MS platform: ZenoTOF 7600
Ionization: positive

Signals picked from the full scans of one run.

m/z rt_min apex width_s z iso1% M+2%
1243.576 5.16 2.8e2 1 - - -
754.549 5.16 2.4e2 1 - - -
765.350 5.16 1.9e3 4 - - -
1005.798 5.16 3.2e2 1 - - -
1005.398 5.16 5.1e2 1 - - -
1159.995 5.16 4.7e2 1 - - -
1242.322 5.16 3.9e2 1 - - -
1065.130 5.16 3.3e2 1 1 50 -
1065.923 5.16 3.2e2 3 - - -
1657.875 5.17 3.0e2 1 - - -
754.400 5.17 2.7e2 1 - - -
1675.770 5.17 2.5e2 3 - - -
950.949 5.17 4.3e2 2 - - -
1065.205 5.17 4.1e2 4 - - -
785.417 5.17 5.4e2 1 - - -
887.294 5.17 4.2e2 1 - - -
746.446 5.17 8.7e2 1 - - -
1077.426 5.18 3.8e2 1 - - -
1148.063 5.18 2.3e2 1 - - -
877.995 5.18 8.3e2 2 - - -
1005.732 5.18 3.4e2 3 - - -
829.050 5.18 9.6e2 1 - - -
1065.779 5.18 5.4e2 4 - - -
1146.912 5.18 5.3e2 1 - - -
754.500 5.18 5.1e2 1 - - -
838.279 5.18 4.1e2 2 - - -
1159.763 5.18 4.1e2 1 - - -
1692.997 5.18 1.8e2 5 - - -
785.470 5.18 8.8e2 1 - - -
1077.066 5.18 5.3e2 1 - - -
878.232 5.18 2.7e2 1 - - -
837.887 5.18 2.0e2 1 - - -
1147.453 5.19 1.1e3 1 - - -
932.869 5.19 9.4e2 1 - - -
829.274 5.19 8.6e2 1 - - -
994.995 5.19 6.1e2 1 - - -
942.625 5.19 5.0e2 1 - - -
838.389 5.19 3.8e2 1 - - -
1005.798 5.19 3.6e2 1 - - -
793.946 5.19 3.0e2 1 - - -
1005.866 5.19 2.7e2 1 - - -
994.260 5.19 2.0e2 1 - - -
754.351 5.19 2.8e2 1 - - -
754.449 5.19 2.3e2 2 - - -
838.166 5.19 6.2e2 1 - - -
1242.907 5.19 5.7e2 5 - - -
794.265 5.19 3.4e2 2 - - -
785.786 5.19 3.4e2 2 - - -
994.459 5.19 3.4e2 1 - - -
829.439 5.19 2.5e2 1 - - -
932.995 5.19 2.4e2 1 - - -
838.335 5.19 4.8e2 1 - - -
746.248 5.19 2.3e2 2 - - -
1656.097 5.20 4.3e2 1 - - -
1005.191 5.20 2.0e2 1 - - -
1243.326 5.20 3.3e2 2 - - -
943.000 5.20 3.3e2 1 - - -
1657.878 5.20 2.4e2 1 - - -
785.417 5.20 5.2e2 1 - - -
942.748 5.20 3.9e2 1 - - -
887.236 5.20 3.3e2 1 - - -
1371.176 5.21 1.7e2 1 - - -
1370.446 5.21 6.2e2 1 - - -
717.391 5.21 5.9e2 3 - - -
1159.994 5.21 4.5e2 1 - - -
793.947 5.21 2.8e2 1 - - -
1075.581 5.21 1.8e2 2 - - -
878.172 5.21 4.2e2 1 - - -
1160.229 5.21 2.9e2 1 - - -
838.391 5.21 2.4e2 1 - - -
932.809 5.21 8.2e2 1 - - -
746.347 5.21 3.6e2 1 - - -
817.209 5.21 3.0e2 1 - - -
1147.918 5.21 2.7e2 1 - - -
838.503 5.21 2.7e2 1 - - -
933.057 5.21 2.0e2 1 - - -
1005.598 5.21 7.1e2 1 - - -
717.056 5.21 5.1e2 2 - - -
785.845 5.21 3.9e2 1 - - -
1283.510 5.21 2.0e2 1 - - -
838.224 5.22 7.1e2 1 - - -
877.700 5.22 5.9e2 1 - - -
994.926 5.22 5.4e2 1 - - -
1065.062 5.22 2.5e2 1 - - -
754.502 5.22 1.8e2 1 - - -
828.939 5.22 5.1e2 1 - - -
1159.687 5.22 3.2e2 2 - - -
717.726 5.22 3.0e2 2 - - -
802.364 5.22 1.7e2 1 - - -
785.417 5.22 4.1e2 1 - - -
837.999 5.22 3.5e2 1 3 112 -
1005.397 5.22 3.3e2 2 - - -
1159.381 5.22 3.1e2 1 - - -
829.497 5.22 1.9e2 1 - - -
887.705 5.22 1.9e2 2 - - -
815.212 5.22 1.8e2 1 - - -
942.622 5.23 3.7e2 1 - - -
785.315 5.23 3.0e2 1 - - -
785.680 5.23 6.4e2 1 - - -
746.298 5.23 4.3e2 1 - - -
